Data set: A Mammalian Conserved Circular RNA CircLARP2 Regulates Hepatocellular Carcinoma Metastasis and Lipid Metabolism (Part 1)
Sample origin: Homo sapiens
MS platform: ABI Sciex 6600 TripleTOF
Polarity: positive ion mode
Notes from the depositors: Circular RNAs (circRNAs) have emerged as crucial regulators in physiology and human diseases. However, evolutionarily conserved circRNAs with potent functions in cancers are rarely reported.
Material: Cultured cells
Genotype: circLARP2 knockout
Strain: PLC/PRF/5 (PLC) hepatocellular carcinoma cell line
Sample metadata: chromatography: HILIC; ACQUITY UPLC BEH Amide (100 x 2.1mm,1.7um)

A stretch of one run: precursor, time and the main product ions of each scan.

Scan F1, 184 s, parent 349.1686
85.0678 72
122.0716 583
124.0874 144
144.0458 217
206.1111 217
206.1252 999
251.1615 72
268.1693 72

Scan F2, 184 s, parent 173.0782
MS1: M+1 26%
43.0157 500
55.0528 999
59.0494 500
83.0502 999
91.0550 500
101.0615 999
111.0557 500
112.9892 500
118.0668 999
154.9998 500

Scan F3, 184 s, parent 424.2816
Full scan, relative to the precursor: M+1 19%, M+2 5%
80.9469 253
89.0654 126
133.0859 253
155.0103 126
184.0685 126
252.2539 126
252.2717 999
252.2851 253
270.2652 253
270.2813 126
308.7802 253

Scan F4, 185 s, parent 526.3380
44.0476 54
81.0733 54
91.0563 54
104.1043 416
105.1118 90
106.1126 54
133.1005 54
184.0704 330
185.0746 54
185.0842 198
186.0700 54
186.0911 54
385.2688 999
508.3412 54
508.3855 90

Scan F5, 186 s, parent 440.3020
44.0513 250
96.9233 250
104.1087 500
133.0811 250
184.0591 250
184.0820 250
266.2950 749
267.2865 500
267.2934 250
268.2822 999
268.2961 749
285.2976 250
286.2882 250
366.2545 250
422.2805 250
440.3001 250

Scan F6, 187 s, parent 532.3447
104.1043 492
184.0629 492
266.0955 123
473.2008 123
502.3080 246
514.3344 246
520.3047 123
520.3432 999
520.3752 123
532.3488 369

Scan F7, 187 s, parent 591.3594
104.1015 333
173.1142 333
173.1253 333
184.0686 666
309.1138 666
542.3359 666
542.3522 333
573.3552 333
591.3580 999

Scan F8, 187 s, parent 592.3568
104.1058 799
133.0811 400
136.0609 400
174.1029 200
174.1159 200
184.0686 999
184.0839 599
256.0939 200
266.0887 200
280.0080 200
299.1353 200
310.0905 799
310.1152 400
312.1204 400
328.1145 400
502.3238 400
520.3432 799
574.3719 400

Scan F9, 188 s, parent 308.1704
108.0377 500
144.0625 500
148.0226 999
280.0594 500

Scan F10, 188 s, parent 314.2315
57.0696 333
59.0601 333
85.0327 999
128.0426 333
128.0553 999
135.1199 666
136.0591 333
144.0895 333
174.0489 666
174.0656 666
177.1081 333
181.0892 333
199.0708 333
226.0831 333
241.0913 333
251.0655 333
268.0840 333
268.1093 666

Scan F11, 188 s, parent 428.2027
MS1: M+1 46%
104.1028 400
184.0722 999
245.1381 200
428.2000 200

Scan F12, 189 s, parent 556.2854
44.0475 58
59.0720 58
62.0584 58
104.1042 999
105.1117 58
133.0809 58
143.0641 58
177.0389 58
184.0722 115
238.0853 58
244.0085 58
312.1076 58
340.0440 58
371.2109 58
382.6994 86
384.3313 58
395.0414 58
415.3122 175

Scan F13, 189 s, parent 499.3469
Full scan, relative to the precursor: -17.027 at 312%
60.0753 71
104.1071 964
105.1003 71
105.1075 209
106.1068 107
184.0742 838
185.0612 71
185.0803 258
186.0815 211
313.2657 71
478.3192 319
478.3530 142
481.3111 107
481.3296 143
481.3512 143
496.3260 782
496.3510 999
499.3422 286

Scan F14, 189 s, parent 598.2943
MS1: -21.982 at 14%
86.0908 68
184.0742 135
208.0686 68
266.0953 135
283.9840 68
284.9937 68
303.0095 68
306.7562 68
344.0700 338
344.0830 203
344.0934 68
362.0897 500
570.2164 68
580.2396 68
598.2874 999

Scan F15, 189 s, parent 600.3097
86.0960 58
104.1000 58
104.1115 29
177.1157 58
184.0685 29
203.1822 29
262.0444 29
266.0885 87
266.1045 87
288.0287 29
313.2558 29
313.2856 29
314.2738 29
344.0856 159
361.0930 58
362.0897 521
364.0739 58
600.3170 999

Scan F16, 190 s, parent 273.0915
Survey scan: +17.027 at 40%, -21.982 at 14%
94.0725 60
141.0644 60
154.0740 60
195.0782 60
227.0838 60
255.0783 60
273.0932 999

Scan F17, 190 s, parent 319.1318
81.0645 500
82.9401 500
83.0784 500
109.0640 500
116.0130 500
123.0299 999
130.0653 500
141.0310 999
145.0019 500
158.1172 500
184.0685 999
184.1009 500
198.1263 500
216.0984 500
216.1253 500

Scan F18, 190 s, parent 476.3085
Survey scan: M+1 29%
86.0934 178
125.0001 89
166.0545 89
417.2219 178
417.2477 267
417.2764 178
433.2369 89
476.3113 999

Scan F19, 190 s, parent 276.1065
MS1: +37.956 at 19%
74.0230 262
80.9470 262
97.0507 262
98.0680 262
101.0192 262
111.0410 262
113.0446 262
124.0797 262
124.0907 262
125.0458 262
126.0503 262
138.0549 262
142.0627 262
144.0628 262
152.0748 262
198.0771 500
230.0967 500
276.1044 999

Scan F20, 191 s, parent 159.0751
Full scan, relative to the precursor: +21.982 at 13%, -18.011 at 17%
82.0557 749
95.0661 999
111.0603 250
131.0706 250

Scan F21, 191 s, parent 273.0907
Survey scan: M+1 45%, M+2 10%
124.0265 999
209.0307 999
232.1711 999
255.0854 999

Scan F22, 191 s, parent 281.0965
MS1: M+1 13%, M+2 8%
56.0541 666
61.0146 333
99.0460 333
104.0485 666
104.0600 999
120.0772 333
132.0764 333
135.0287 999
178.0673 666
178.0860 333

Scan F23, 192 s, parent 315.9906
95.0824 999
174.9494 999
218.9690 999
257.0955 999

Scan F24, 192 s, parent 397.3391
70.0646 999
74.0943 999
84.0740 500
356.0587 500

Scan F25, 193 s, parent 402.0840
137.0083 500
166.0618 500
166.0781 999
224.1962 500
282.1754 500

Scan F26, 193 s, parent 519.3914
184.0667 999
184.0819 999

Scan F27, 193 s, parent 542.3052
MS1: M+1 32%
58.0633 71
59.0731 284
86.0935 71
104.1029 284
184.0705 999
226.0854 71
281.1001 142
299.1085 213
299.1328 142
310.7589 71
312.1179 213
326.1472 71
354.1574 71
355.1763 71
368.1717 71
368.1906 71
383.2003 142
412.1999 142

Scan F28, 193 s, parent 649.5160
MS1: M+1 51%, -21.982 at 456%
67.0536 61
81.0670 61
95.0879 61
105.0744 61
111.1091 61
117.0658 61
131.0802 61
133.1022 61
135.1135 61
145.0917 61
153.1231 61
175.1446 61
247.2286 61
265.2389 61
339.2830 61
415.7652 61
575.5005 61
649.5118 999

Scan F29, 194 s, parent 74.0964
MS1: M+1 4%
40.0067 280
40.0121 210
42.0106 210
42.0188 70
44.0513 636
46.0651 999
52.0068 280
53.0118 210

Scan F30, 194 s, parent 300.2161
85.0289 666
136.0576 333
166.0582 333
167.0829 999
169.0704 333

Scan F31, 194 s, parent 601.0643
133.0811 999
313.2659 999
313.2907 999
339.2778 999
341.2867 999
584.2001 999

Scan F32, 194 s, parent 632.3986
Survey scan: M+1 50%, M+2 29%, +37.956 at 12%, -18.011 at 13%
44.0513 999
200.0974 999
276.1345 500
277.0974 500
277.1115 500
277.1325 500
294.1399 999
339.2519 999
339.2675 999
341.3023 500
342.2869 500
348.1458 999
348.1641 500
356.2682 500
356.2894 999
356.3027 500
467.3286 999
601.5092 500

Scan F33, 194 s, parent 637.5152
71.0526 999
85.0937 999
98.9256 999
277.2401 999
361.2721 999

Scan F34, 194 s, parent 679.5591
341.2919 999

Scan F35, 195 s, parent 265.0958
82.0277 142
85.0134 107
102.0386 142
136.0593 999
162.0608 178
178.0690 71
237.1066 71

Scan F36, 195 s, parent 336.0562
71.0325 333
71.0407 999
88.0591 333
157.0782 333
173.0643 333
173.0809 333
319.2887 333

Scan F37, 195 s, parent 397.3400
70.0646 999
84.0766 500
90.0548 500
115.0871 500
130.0798 500
131.0802 500
161.1247 500
296.0349 500

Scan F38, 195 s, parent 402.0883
116.0706 500
166.0691 999
224.1900 999
356.1410 500

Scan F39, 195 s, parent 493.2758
156.0742 121
184.0744 999

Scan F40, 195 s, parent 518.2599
104.1015 999
184.0648 999
264.2717 999
475.2174 999

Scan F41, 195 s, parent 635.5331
635.4749 500
635.5173 500
635.5457 999

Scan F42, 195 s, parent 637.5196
95.0783 129
109.0920 129
121.1048 129
135.1054 129
339.2805 129
351.2782 129
635.5103 129
637.5275 999

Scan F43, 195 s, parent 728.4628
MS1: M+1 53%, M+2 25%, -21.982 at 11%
637.5240 999

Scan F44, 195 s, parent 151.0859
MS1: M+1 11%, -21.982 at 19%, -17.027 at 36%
77.0344 333
79.0553 666
107.0469 999
107.0556 666
117.0597 333

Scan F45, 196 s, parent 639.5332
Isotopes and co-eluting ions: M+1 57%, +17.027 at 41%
83.0784 128
85.0976 385
95.0879 385
105.0658 128
119.0783 128
121.0956 128
123.1110 128
133.0941 128
171.1176 128
175.1019 128
184.0705 128
201.1623 257
203.1703 257
261.2445 128
352.2903 128
353.3144 999
427.2648 128
637.5168 128

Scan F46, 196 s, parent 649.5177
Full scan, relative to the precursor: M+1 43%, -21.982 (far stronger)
69.0742 33
95.0811 50
109.0993 33
117.0689 33
121.1033 33
129.0737 33
131.0866 33
133.0973 50
135.1185 50
145.1053 33
147.1215 33
149.1310 33
157.0994 33
201.1603 33
247.2397 33
265.2481 66
339.2908 82
649.5228 999

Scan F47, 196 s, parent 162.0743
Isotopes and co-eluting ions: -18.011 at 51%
84.0404 999
90.0307 999
107.0700 999
134.0668 999

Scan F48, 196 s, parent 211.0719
113.0638 500
141.0660 999
159.0691 500
169.0739 500

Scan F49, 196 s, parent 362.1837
79.0552 333
80.9506 333
81.0644 333
83.0476 333
85.0625 333
91.0576 666
94.0765 333
98.0595 333
104.0497 333
112.0872 333
130.0796 333
144.0878 333
146.0698 666
172.1096 999
174.0730 666
362.1858 333

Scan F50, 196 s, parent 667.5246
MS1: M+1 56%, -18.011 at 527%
199.1402 201
609.5724 201
651.5469 999

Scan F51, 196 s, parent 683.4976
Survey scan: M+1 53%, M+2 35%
40.9589 201
667.5047 401
667.5446 201
683.5012 999

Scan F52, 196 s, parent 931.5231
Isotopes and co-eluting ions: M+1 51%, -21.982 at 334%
287.0016 132
625.5062 263
625.5519 132
626.5223 999
627.5568 132
652.5588 132
653.4996 132
653.5823 263
654.4987 263
654.5203 132
654.5526 658
654.5958 263

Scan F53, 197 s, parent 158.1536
57.0643 333
57.8942 333
58.0643 999
65.0368 333
67.0535 333
69.0706 333
81.0682 333
84.0430 333
85.0625 666
85.0677 333
130.0716 666

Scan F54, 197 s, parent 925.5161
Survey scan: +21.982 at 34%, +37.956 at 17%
298.9916 57
300.9947 29
627.5075 14
627.5463 14
648.5303 14
665.4478 14
884.5113 14
909.5144 29
909.5313 29
909.5568 43
909.5822 14
922.6822 14
925.5229 999

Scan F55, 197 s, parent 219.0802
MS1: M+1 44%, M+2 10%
55.0590 250
58.0622 250
58.9932 250
70.0645 250
84.0379 250
86.9902 500
99.0206 749
116.0508 999
116.0583 250
145.0729 500
146.0580 250
146.0767 250
147.0600 250
201.0445 250

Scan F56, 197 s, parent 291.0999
56.0456 500
84.0405 500
85.0120 500
97.0090 500
101.0077 500
111.0231 500
114.0896 500
116.0069 500
144.0794 500
145.0289 500
156.0459 999
156.0565 500
170.0914 500
200.0276 500
200.0475 999
203.0399 500
242.0546 500
263.0894 500

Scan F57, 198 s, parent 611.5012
57.0686 333
69.0683 333
71.0809 333
95.0810 333
147.0702 333
201.1501 333
269.2380 333
313.2681 666
325.2619 666
325.2847 999
327.2849 666
355.0568 333
356.0584 666
577.4873 333

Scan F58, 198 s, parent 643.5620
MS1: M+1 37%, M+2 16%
67.0524 35
71.0821 35
83.0848 104
107.0860 35
121.0954 35
265.2501 35
341.2865 35
341.3176 35
353.3035 69
446.0741 35
472.5373 35
615.4709 35
615.5057 69
615.5511 104
641.5104 35
641.5745 35
643.5621 999

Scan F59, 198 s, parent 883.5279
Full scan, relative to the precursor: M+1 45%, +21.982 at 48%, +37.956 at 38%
283.0185 666
604.5557 333
606.5613 333
623.4590 999
623.4836 666
623.5363 666
880.7584 333
880.7875 333
881.4507 333
881.5217 333

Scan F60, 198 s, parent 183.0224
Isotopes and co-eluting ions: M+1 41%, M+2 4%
62.0031 333
68.0120 333
80.9683 333
81.0657 333
81.0708 333
98.9815 999
105.0311 333
120.0431 333

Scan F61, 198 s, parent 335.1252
56.0456 115
61.0068 115
81.0290 115
84.0430 461
98.0554 230
98.9773 230
100.0173 999
102.0513 346
104.0498 346
109.0288 230
115.0327 115
116.0644 115
144.0575 346
144.0761 230
146.0682 230
158.0358 115
160.0490 115
203.0419 230

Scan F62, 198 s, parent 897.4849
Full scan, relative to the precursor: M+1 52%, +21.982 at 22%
298.9892 149
603.5438 75
637.4488 75
637.4772 75
788.5797 75
897.4725 999

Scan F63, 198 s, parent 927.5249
298.9795 999
299.0062 999
337.2642 999
601.4673 999
897.4304 999

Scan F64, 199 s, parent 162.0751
56.0498 500
84.0444 999
103.0517 500
107.0599 500
120.0847 999
134.0717 500

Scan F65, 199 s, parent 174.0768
67.0501 66
72.0773 132
86.0974 132
120.0524 132
128.0570 132
130.0381 66
130.0637 132
146.0632 66
147.0686 132
157.0570 199
159.0551 199
174.0787 999

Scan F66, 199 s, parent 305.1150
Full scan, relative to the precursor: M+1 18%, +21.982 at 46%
152.0781 999

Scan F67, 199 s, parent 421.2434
84.0779 500
120.0786 749
129.0991 250
144.1031 749
161.1157 250
161.1282 999
179.0360 500
181.0327 250
285.0364 250
287.0375 500
289.0504 250
308.1805 500
308.1978 999
308.2199 250
421.2414 250

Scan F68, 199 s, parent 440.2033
75.0395 54
86.0960 107
104.1043 161
184.0724 999
257.1405 107
286.1145 54

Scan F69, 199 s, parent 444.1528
88.0617 250
177.0372 500
177.0484 500
179.0303 749
184.0704 250
264.2716 250
285.0435 250
336.0449 500
338.0571 749
340.0339 250
381.1289 999
398.1312 250
398.1592 999

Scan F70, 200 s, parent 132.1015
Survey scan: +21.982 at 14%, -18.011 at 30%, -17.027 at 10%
43.0526 999
69.0695 999

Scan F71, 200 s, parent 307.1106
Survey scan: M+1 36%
83.0554 200
91.0483 400
114.0357 200
120.0801 200
126.0392 400
128.0539 200
143.0642 400
160.0384 200
172.0397 200
189.0685 999
261.0877 200
289.0886 200

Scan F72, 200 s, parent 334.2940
81.0670 333
84.0843 333
104.0541 666
129.1023 333
143.1197 333
144.0964 999
146.0716 666
280.2666 666
316.2775 333

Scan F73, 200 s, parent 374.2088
161.1318 179
196.1730 359
226.1932 359
237.1281 179
254.1366 179
254.1590 999
254.1680 359
266.1619 359
271.1738 359
271.1808 179
271.1970 179
312.1550 179

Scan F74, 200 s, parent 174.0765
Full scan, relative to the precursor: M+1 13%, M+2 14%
43.0166 170
72.0833 254
86.0948 170
107.0483 85
120.0571 170
130.0301 85
130.0429 85
130.0589 85
130.8679 85
132.0569 170
146.0598 85
147.0533 85
147.0703 170
157.0518 170
159.0516 170
172.0582 170
174.0751 999
